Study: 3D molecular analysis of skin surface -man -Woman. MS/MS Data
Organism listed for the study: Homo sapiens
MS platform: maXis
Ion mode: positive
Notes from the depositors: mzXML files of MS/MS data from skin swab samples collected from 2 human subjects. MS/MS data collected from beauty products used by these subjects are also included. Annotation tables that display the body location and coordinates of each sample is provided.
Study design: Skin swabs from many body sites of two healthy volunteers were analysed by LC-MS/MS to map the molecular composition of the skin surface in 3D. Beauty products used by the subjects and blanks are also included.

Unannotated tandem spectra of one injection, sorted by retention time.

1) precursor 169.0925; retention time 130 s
# m/z  Int.
79.971  72
111.003  84
123.075  74
131.951  74
135.909  72
139.985  100
140.071  91
149.966  81
150.974  93
153.128  88

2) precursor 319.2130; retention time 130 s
# m/z  Int.
115.975  41
139.911  40
176.827  45
177.017  48
179.032  46
194.055  43
198.972  40
209.077  77
227.091  100
263.102  48

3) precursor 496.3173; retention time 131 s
# m/z  Int.
154.059  40
155.064  41
159.878  57
185.080  100
281.116  42
311.915  49
330.351  52
343.107  46
432.947  41
493.162  48

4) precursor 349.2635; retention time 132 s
# m/z  Int.
153.052  18
154.058  12
185.081  100
186.081  45
243.104  13
288.213  12
289.119  17
300.964  13
329.064  15
341.671  13

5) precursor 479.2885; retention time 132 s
# m/z  Int.
93.074  46
158.991  42
182.060  39
185.077  69
199.124  45
209.081  54
213.082  46
227.089  100
251.092  74
311.121  66

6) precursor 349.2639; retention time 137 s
# m/z  Int.
107.027  36
153.053  25
167.914  29
185.082  100
211.067  25
213.128  25
239.832  28
270.071  31
301.220  31
331.147  29

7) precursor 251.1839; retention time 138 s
# m/z  Int.
141.067  73
141.107  82
193.993  75
204.016  100
207.117  80
208.040  89
208.132  95
208.943  91
209.046  89
238.079  93

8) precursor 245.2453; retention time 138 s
# m/z  Int.
121.068  52
135.077  65
154.087  55
169.012  62
174.956  65
179.011  76
191.026  62
197.127  70
199.107  62
243.129  100

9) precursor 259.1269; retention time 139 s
# m/z  Int.
137.058  31
145.125  30
146.054  29
146.993  32
170.136  37
225.960  27
226.951  41
250.997  31
257.159  36
257.246  100

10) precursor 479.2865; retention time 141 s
# m/z  Int.
158.105  31
176.079  26
182.056  26
209.075  31
211.103  32
220.027  28
227.088  100
258.828  28
263.093  28
477.149  37

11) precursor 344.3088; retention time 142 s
# m/z  Int.
119.086  30
133.084  48
195.079  24
211.075  28
229.995  29
251.073  25
269.133  31
327.203  100
328.203  34
329.214  28

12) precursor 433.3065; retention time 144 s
# m/z  Int.
213.085  77
219.145  66
232.176  71
274.144  77
284.122  100
297.138  65
302.132  68
321.900  95
426.262  97
431.277  74

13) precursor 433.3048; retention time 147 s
# m/z  Int.
181.043  54
204.921  53
261.096  59
268.977  55
294.271  49
303.084  100
323.222  43
353.210  60
397.253  43
415.161  61

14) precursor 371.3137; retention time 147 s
# m/z  Int.
82.066  44
116.102  35
133.083  100
195.107  30
251.130  33
257.048  39
266.162  54
287.089  43
293.112  38
296.079  42

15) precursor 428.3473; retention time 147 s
# m/z  Int.
134.925  54
173.077  33
242.140  30
276.092  32
281.136  32
306.119  39
406.186  37
409.271  37
411.223  100
412.234  32

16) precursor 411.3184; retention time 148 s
# m/z  Int.
133.089  66
149.015  51
151.099  59
230.928  55
260.145  92
323.175  55
349.190  56
373.987  52
382.139  60
409.186  100

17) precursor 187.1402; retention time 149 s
# m/z  Int.
109.099  33
131.006  38
143.957  35
147.977  32
148.033  32
148.973  38
151.077  39
169.084  100
170.981  32
185.081  35

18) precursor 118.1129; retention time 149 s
# m/z  Int.
112.980  100

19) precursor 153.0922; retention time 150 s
# m/z  Int.
96.937  83
109.101  81
110.971  73
112.849  98
113.022  100
117.036  79
122.028  87
133.011  65
133.843  40

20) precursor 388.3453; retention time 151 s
# m/z  Int.
133.090  9
149.046  9
167.029  9
169.900  9
177.112  12
221.144  8
371.049  9
371.226  100
372.230  24
382.209  9

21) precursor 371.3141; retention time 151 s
# m/z  Int.
133.084  98
165.029  41
177.111  100
238.964  42
253.082  45
279.045  44
280.073  57
292.063  37
330.145  50
369.129  51

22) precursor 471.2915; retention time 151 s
# m/z  Int.
149.060  46
185.040  37
262.912  35
283.115  46
351.059  33
377.006  32
390.103  35
455.246  100
456.248  51
469.162  46

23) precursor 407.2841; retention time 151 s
# m/z  Int.
167.075  100
231.089  92
255.977  78
267.104  71
273.933  77
357.030  86
369.878  71
375.285  82
392.244  80
404.259  86

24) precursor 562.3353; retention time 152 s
# m/z  Int.
143.104  98
161.055  94
168.991  94
207.006  88
309.113  88
312.899  80
343.771  100
349.074  90
456.136  100
482.300  86

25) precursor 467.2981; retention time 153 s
# m/z  Int.
182.080  60
208.891  56
221.076  57
243.085  61
253.000  56
283.152  60
333.286  56
345.163  74
360.652  65
456.761  100

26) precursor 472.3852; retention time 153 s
# m/z  Int.
133.089  19
209.078  19
286.964  25
287.148  22
331.118  22
350.202  20
388.697  20
425.133  21
455.250  100
456.123  28

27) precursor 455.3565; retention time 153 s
# m/z  Int.
185.092  73
208.905  73
255.093  100
261.164  95
292.053  70
302.070  94
324.074  72
350.138  64
375.008  77
381.085  86

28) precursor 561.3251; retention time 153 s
# m/z  Int.
218.062  80
267.178  100
279.088  87
317.063  80
327.061  95
346.688  73
404.491  77
415.944  73
499.123  73
514.176  82

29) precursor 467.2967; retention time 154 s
# m/z  Int.
114.945  91
137.064  91
179.070  85
203.043  89
281.126  87
305.065  100
307.004  85
356.218  91
375.146  82
464.198  93

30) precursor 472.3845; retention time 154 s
# m/z  Int.
147.080  28
177.110  26
213.797  26
289.166  31
291.050  29
312.938  26
319.181  27
393.652  25
455.247  100
456.250  49

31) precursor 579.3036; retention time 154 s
# m/z  Int.
119.864  92
167.131  74
237.073  75
270.329  84
272.066  92
307.059  85
324.056  100
418.976  77
431.052  84
490.964  79

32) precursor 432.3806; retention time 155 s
# m/z  Int.
133.084  27
165.989  19
177.115  16
293.149  19
309.196  17
371.225  16
373.041  16
375.127  18
415.252  100
416.256  35

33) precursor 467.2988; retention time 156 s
# m/z  Int.
101.963  80
135.117  87
165.054  73
203.000  65
221.789  91
247.100  96
268.113  69
376.975  80
411.218  73
447.247  100

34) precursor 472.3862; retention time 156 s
# m/z  Int.
162.873  16
195.137  19
275.216  20
292.128  16
312.973  16
354.916  17
359.063  17
420.130  16
455.248  100
456.242  30

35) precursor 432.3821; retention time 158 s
# m/z  Int.
123.044  11
176.100  12
177.114  10
181.045  12
214.772  10
222.139  11
257.242  11
389.082  11
415.251  100
416.256  19

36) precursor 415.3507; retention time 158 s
# m/z  Int.
134.087  39
176.095  38
177.113  100
177.150  38
195.989  44
251.114  44
283.182  41
301.244  42
402.115  40
413.251  73

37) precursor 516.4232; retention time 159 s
# m/z  Int.
156.074  21
163.041  17
261.144  19
301.109  17
349.141  17
379.956  20
402.688  22
405.131  17
499.273  100
514.267  17

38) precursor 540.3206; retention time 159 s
# m/z  Int.
106.082  68
216.037  62
347.147  100
368.154  71
397.070  69
498.499  72
499.532  82
528.705  60
537.231  60
538.274  64

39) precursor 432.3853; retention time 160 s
# m/z  Int.
133.048  19
177.110  23
183.016  23
279.118  20
295.159  20
317.289  19
390.083  25
397.280  19
415.252  100
416.254  32

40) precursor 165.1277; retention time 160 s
# m/z  Int.
97.972  100
107.043  68
118.945  65
122.092  32
125.098  77
131.063  65
139.984  76
146.105  61

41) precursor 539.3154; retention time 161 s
# m/z  Int.
159.964  48
249.112  47
325.120  47
361.079  48
375.137  49
406.089  54
467.944  49
509.997  89
518.701  55
537.224  100

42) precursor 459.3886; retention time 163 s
# m/z  Int.
133.084  88
177.052  31
177.111  100
207.077  33
221.138  54
265.173  46
365.087  33
401.176  32
415.257  32
457.238  33

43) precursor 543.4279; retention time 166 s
# m/z  Int.
133.083  61
169.789  44
189.040  42
195.121  48
217.117  42
305.162  100
367.124  43
393.215  72
493.158  47
541.195  54

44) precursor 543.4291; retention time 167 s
# m/z  Int.
133.086  57
155.071  100
177.147  38
239.066  36
287.147  53
288.162  35
298.130  34
357.124  34
500.284  46
541.177  48

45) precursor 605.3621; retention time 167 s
# m/z  Int.
133.089  100
268.126  67
275.054  73
321.960  95
329.220  87
348.721  81
354.703  83
377.122  67
379.064  71
602.714  76

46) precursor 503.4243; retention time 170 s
# m/z  Int.
133.018  30
133.086  67
133.105  26
177.111  100
210.969  30
221.136  51
223.157  26
239.152  28
265.161  43
336.038  30

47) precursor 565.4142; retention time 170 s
# m/z  Int.
104.927  65
206.182  66
210.074  85
279.071  66
280.133  72
286.803  70
325.163  66
547.173  69
552.469  73
562.342  100

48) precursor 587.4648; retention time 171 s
# m/z  Int.
133.085  86
239.149  100
301.220  50
327.209  46
375.220  58
394.226  50
437.234  49
499.274  80
529.474  54
543.305  65

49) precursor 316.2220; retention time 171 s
# m/z  Int.
92.033  100
124.083  87
213.023  81
230.889  81
247.795  92
267.071  83
280.843  89
284.033  100
313.146  79
314.149  83

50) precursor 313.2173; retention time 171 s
# m/z  Int.
78.034  89
152.973  95
172.091  80
175.098  100
200.057  81
259.023  77
283.138  95
287.153  86
305.155  89
311.142  94

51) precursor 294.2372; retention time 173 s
# m/z  Int.
122.070  57
153.089  49
160.138  77
163.092  48
173.103  56
175.109  58
197.110  100
219.119  58
241.135  49
292.126  52

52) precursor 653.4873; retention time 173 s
# m/z  Int.
179.088  81
199.090  79
235.028  83
325.164  73
331.143  73
342.061  79
345.137  87
370.195  89
392.969  100
650.553  76

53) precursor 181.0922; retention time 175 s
# m/z  Int.
103.038  53
108.019  51
124.015  70
124.061  49
133.105  48
139.963  51
141.958  100
153.057  70
157.013  63
159.969  63

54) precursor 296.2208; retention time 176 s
# m/z  Int.
151.037  100
169.048  73
177.091  67
237.067  54
251.076  73
251.142  64
257.242  63
275.876  54
280.136  53
286.176  60

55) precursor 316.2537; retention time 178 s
# m/z  Int.
166.089  98
187.070  55
197.104  61
207.158  53
209.144  59
219.124  71
232.126  54
253.101  72
307.179  100
307.673  53

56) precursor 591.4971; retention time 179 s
# m/z  Int.
133.088  82
221.139  100
265.161  65
309.187  98
346.081  68
353.221  74
397.235  60
435.970  61
579.056  60
588.327  75

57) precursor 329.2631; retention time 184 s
# m/z  Int.
133.084  100
166.090  63
188.101  51
189.106  61
210.109  51
218.960  60
272.999  52
282.095  51
318.691  67
327.208  75

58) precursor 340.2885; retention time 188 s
# m/z  Int.
155.104  22
177.109  32
199.124  100
206.039  21
208.020  24
221.134  39
225.105  23
258.981  24
296.177  22
318.204  29

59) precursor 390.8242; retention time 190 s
# m/z  Int.
122.061  20
133.083  48
208.097  25
217.112  18
241.134  22
252.126  20
274.137  42
371.216  20
382.216  100
382.724  35

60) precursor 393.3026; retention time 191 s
# m/z  Int.
177.110  59
208.104  52
252.126  79
274.136  97
294.179  60
340.210  55
349.699  60
353.120  52
382.219  100
382.725  72

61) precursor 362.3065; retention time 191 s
# m/z  Int.
133.086  100
155.108  24
177.111  47
199.099  25
199.128  82
221.135  47
243.150  37
309.188  39
310.090  29
347.823  28

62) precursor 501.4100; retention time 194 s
# m/z  Int.
133.089  93
221.135  97
315.174  75
346.988  72
411.117  83
470.280  77
470.738  100
492.778  72
495.463  80
499.773  77

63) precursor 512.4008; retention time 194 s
# m/z  Int.
155.065  53
265.017  55
429.109  56
501.293  52
501.784  62
503.248  51
504.244  57
509.796  100
510.189  55
510.303  49

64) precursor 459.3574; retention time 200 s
# m/z  Int.
133.087  98
187.108  51
230.131  52
315.683  48
318.164  44
391.199  59
437.259  62
448.258  69
457.148  100
457.267  59

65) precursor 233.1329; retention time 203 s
# m/z  Int.
118.971  71
128.946  83
159.097  69
177.004  100
190.960  67
192.172  100
212.005  85
217.076  52
217.106  54
223.883  77

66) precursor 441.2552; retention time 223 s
# m/z  Int.
133.085  77
162.171  44
166.089  57
177.110  100
178.963  38
199.125  43
210.114  38
222.139  45
243.149  38
439.234  41

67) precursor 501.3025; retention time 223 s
# m/z  Int.
134.999  26
179.088  28
263.972  26
419.218  23
441.153  100
441.213  23
442.156  92
449.236  27
459.193  26
499.195  25

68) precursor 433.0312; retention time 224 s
# m/z  Int.
131.052  63
177.109  100
199.124  55
200.125  60
221.135  61
235.088  61
311.971  58
353.247  58
384.129  54
431.222  67

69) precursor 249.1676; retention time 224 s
# m/z  Int.
131.047  70
161.083  92
164.082  75
175.040  100
191.023  72
201.103  84
208.141  89
217.141  93
230.046  95
238.064  75

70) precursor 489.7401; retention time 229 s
# m/z  Int.
117.092  44
133.087  100
155.100  40
166.094  41
199.127  85
221.138  51
232.128  42
243.147  96
265.162  74
386.219  44

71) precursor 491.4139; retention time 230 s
# m/z  Int.
133.087  61
146.090  61
177.112  79
221.135  100
243.146  42
265.162  45
308.173  41
452.129  50
477.283  41
489.245  61

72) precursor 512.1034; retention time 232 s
# m/z  Int.
139.072  62
144.083  71
177.113  62
221.134  100
265.163  73
301.842  69
316.853  67
331.191  65
447.020  63
504.204  67

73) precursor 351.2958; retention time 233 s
# m/z  Int.
81.870  89
166.122  82
181.142  73
192.054  77
245.150  64
262.078  64
281.070  70
305.083  64
313.065  100
349.197  70

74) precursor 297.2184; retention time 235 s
# m/z  Int.
111.116  70
123.011  65
174.070  57
205.104  57
221.079  54
223.077  60
234.096  72
243.240  65
257.244  89
279.140  100

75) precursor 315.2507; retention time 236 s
# m/z  Int.
82.106  56
107.049  65
142.935  69
209.124  96
221.031  64
233.059  87
234.836  85
253.088  100
298.209  60
313.195  78

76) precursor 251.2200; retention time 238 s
# m/z  Int.
85.957  63
130.995  71
143.171  67
145.103  28
154.993  42
170.885  38
233.080  36
234.763  67
249.119  54
249.143  100

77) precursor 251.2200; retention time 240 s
# m/z  Int.
135.124  90
163.143  64
179.176  61
193.116  75
196.053  100
208.107  80
217.149  71
233.150  84
235.141  77
249.148  74

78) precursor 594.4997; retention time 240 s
# m/z  Int.
191.079  55
243.149  54
268.162  67
287.187  60
363.765  59
417.161  100
511.193  57
524.514  63
572.692  58
592.879  57

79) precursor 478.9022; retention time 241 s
# m/z  Int.
102.071  51
112.938  52
177.108  71
221.134  82
222.148  47
232.134  54
243.116  48
243.147  55
309.188  52
476.506  100

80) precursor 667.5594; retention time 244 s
# m/z  Int.
147.095  29
177.110  47
221.135  51
243.151  74
265.160  51
397.237  27
429.930  28
432.289  26
440.147  51
665.227  100

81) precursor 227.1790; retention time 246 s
# m/z  Int.
113.963  60
135.080  20
143.960  96
163.125  11
167.067  100
173.037  53
182.976  73
186.923  93
207.243  24

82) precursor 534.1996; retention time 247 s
# m/z  Int.
177.113  91
243.802  84
265.166  88
279.842  90
385.132  91
415.258  82
520.044  88
522.856  100
523.052  93
529.923  82

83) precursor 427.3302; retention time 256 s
# m/z  Int.
132.988  60
250.987  56
369.193  63
371.114  60
385.206  57
391.247  73
395.106  59
408.133  63
425.212  93
425.249  100

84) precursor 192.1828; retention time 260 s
# m/z  Int.
89.041  29
119.049  100
132.970  32
149.964  44
150.105  25
151.973  29
152.071  29
171.992  29
172.015  32
176.150  28

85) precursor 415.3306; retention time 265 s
# m/z  Int.
126.986  65
165.136  69
169.079  63
203.091  63
228.140  100
235.095  61
260.138  68
314.266  69
337.100  64
357.891  63

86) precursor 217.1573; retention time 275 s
# m/z  Int.
113.944  74
113.987  78
121.006  82
132.908  96
166.892  68
173.011  100
210.086  78
212.249  74
215.093  24

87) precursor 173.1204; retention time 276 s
# m/z  Int.
109.101  100
113.027  68
126.129  75
129.114  61
132.011  74

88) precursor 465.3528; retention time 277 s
# m/z  Int.
113.961  89
134.992  100
195.065  88
249.117  96
262.845  79
419.201  81
419.800  100
450.105  100
462.088  84
463.179  82

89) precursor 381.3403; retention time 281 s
# m/z  Int.
159.117  70
205.084  60
243.212  60
278.181  23
281.180  77
304.120  98
338.908  58
343.222  85
350.969  91
379.216  100

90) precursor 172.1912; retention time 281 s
# m/z  Int.
110.971  38
112.043  44
114.091  48
128.107  100
130.042  30
131.928  38
136.104  47
139.018  30
142.122  40
154.117  34

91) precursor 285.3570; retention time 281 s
# m/z  Int.
103.085  24
153.123  20
172.088  22
191.188  21
228.098  27
229.217  24
240.079  22
240.231  100
244.231  34
267.201  25

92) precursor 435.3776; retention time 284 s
# m/z  Int.
194.957  49
201.987  60
204.973  50
276.210  58
334.104  51
344.893  50
373.130  52
417.231  51
433.263  100
433.280  71

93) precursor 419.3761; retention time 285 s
# m/z  Int.
191.065  36
206.105  40
218.871  42
329.881  37
335.167  36
386.918  36
394.062  39
399.236  100
401.215  38
417.247  53

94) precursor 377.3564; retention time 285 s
# m/z  Int.
95.133  75
204.992  100
224.060  96
285.164  75
288.977  96
319.178  82
330.654  78
333.014  87
342.415  80
359.282  85

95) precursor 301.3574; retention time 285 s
# m/z  Int.
101.079  48
161.134  36
183.137  38
192.998  40
211.068  39
258.079  44
263.093  36
280.146  43
288.129  40
299.178  100

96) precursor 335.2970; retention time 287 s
# m/z  Int.
185.959  55
193.083  55
207.077  55
225.811  63
242.109  77
242.973  72
307.182  72
313.026  56
326.672  67
333.163  100

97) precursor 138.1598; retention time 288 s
# m/z  Int.
102.045  28
107.903  36
108.081  51
110.097  66
121.026  38
121.041  48
136.073  63
136.110  100

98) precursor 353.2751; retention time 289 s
# m/z  Int.
124.991  44
203.182  39
218.174  45
235.175  52
263.710  59
293.210  52
327.125  51
331.299  57
334.231  39
351.216  100

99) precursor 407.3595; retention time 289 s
# m/z  Int.
131.102  100
215.129  92
216.128  94
226.981  92
270.974  88
306.077  81
310.914  85
348.283  88
350.149  81
372.169  81

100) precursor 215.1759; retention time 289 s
# m/z  Int.
83.013  67
105.055  100
106.059  56
129.920  44
173.116  47
174.991  42
184.010  51
193.006  48
208.104  47
213.125  49

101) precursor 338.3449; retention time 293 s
# m/z  Int.
156.986  81
161.966  100
225.049  74
261.038  69
262.996  92
267.029  73
270.978  68
291.125  84
319.206  74
336.790  77

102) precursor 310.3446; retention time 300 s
# m/z  Int.
177.131  40
177.985  52
198.100  55
214.088  34
245.966  41
275.200  40
285.074  43
286.985  51
291.193  100
293.210  34

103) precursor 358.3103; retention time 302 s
# m/z  Int.
196.128  53
216.069  57
219.063  62
225.159  76
277.213  53
293.228  64
305.006  53
313.072  71
332.368  58
342.192  100

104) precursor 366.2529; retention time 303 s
# m/z  Int.
171.142  91
182.903  83
262.919  75
275.090  81
284.187  100
310.949  87
324.041  98
327.122  81
331.248  83
349.234  100

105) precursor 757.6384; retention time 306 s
# m/z  Int.
111.043  46
123.084  46
163.029  38
171.137  100
335.157  34
343.188  39
374.804  42
441.840  38
627.184  35
720.518  36

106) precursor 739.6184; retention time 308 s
# m/z  Int.
137.059  85
235.077  68
335.200  65
386.378  100
478.571  77
508.278  73
521.197  70
569.819  68
605.263  61
736.430  65

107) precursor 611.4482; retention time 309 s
# m/z  Int.
107.091  78
219.071  90
264.127  88
302.063  90
302.921  76
374.388  83
377.230  83
486.947  100
503.721  86
534.224  97

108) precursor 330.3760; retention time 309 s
# m/z  Int.
217.074  19
247.207  19
250.087  24
257.252  20
264.267  44
265.244  22
277.253  20
294.276  100
295.283  27
312.287  43

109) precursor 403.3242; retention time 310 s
# m/z  Int.
171.134  40
234.099  46
238.909  44
359.241  39
366.259  58
383.677  46
400.276  47
401.206  40
401.252  56
401.719  100

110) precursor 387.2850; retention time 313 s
# m/z  Int.
178.113  57
190.914  40
287.157  37
298.980  41
331.129  69
332.137  100
348.231  42
358.084  42
369.235  32
385.292  38

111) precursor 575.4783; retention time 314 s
# m/z  Int.
97.104  25
387.238  100
388.244  26
397.242  29
399.242  35
415.230  37
437.197  25
520.094  25
540.323  37
540.793  27

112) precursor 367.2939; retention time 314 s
# m/z  Int.
105.070  64
189.087  58
247.989  69
254.013  60
309.254  58
314.129  59
327.118  64
336.151  74
365.145  63
365.222  100

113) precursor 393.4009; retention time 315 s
# m/z  Int.
136.857  64
160.949  60
267.126  66
269.267  60
309.008  81
344.738  66
347.181  76
371.080  69
391.175  66
391.220  100

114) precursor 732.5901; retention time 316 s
# m/z  Int.
247.013  60
357.071  58
393.305  78
439.129  65
451.342  72
548.208  58
598.211  60
617.341  68
704.753  69
724.288  100

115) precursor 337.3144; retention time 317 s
# m/z  Int.
244.988  69
254.220  56
254.861  61
297.203  70
317.205  62
327.122  59
335.113  89
335.182  100
335.206  62
335.235  69

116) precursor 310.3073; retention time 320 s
# m/z  Int.
146.856  68
161.099  86
198.092  97
227.960  81
255.999  65
266.233  100
268.263  89
268.964  79
277.101  72
307.750  61

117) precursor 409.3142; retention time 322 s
# m/z  Int.
139.982  77
177.057  71
263.074  73
275.801  98
277.174  75
280.086  79
320.142  77
341.966  73
371.249  91
407.236  100

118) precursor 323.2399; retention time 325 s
# m/z  Int.
100.995  49
130.890  49
149.124  43
198.198  48
213.044  43
236.871  48
245.153  48
266.211  94
285.277  100
321.220  50
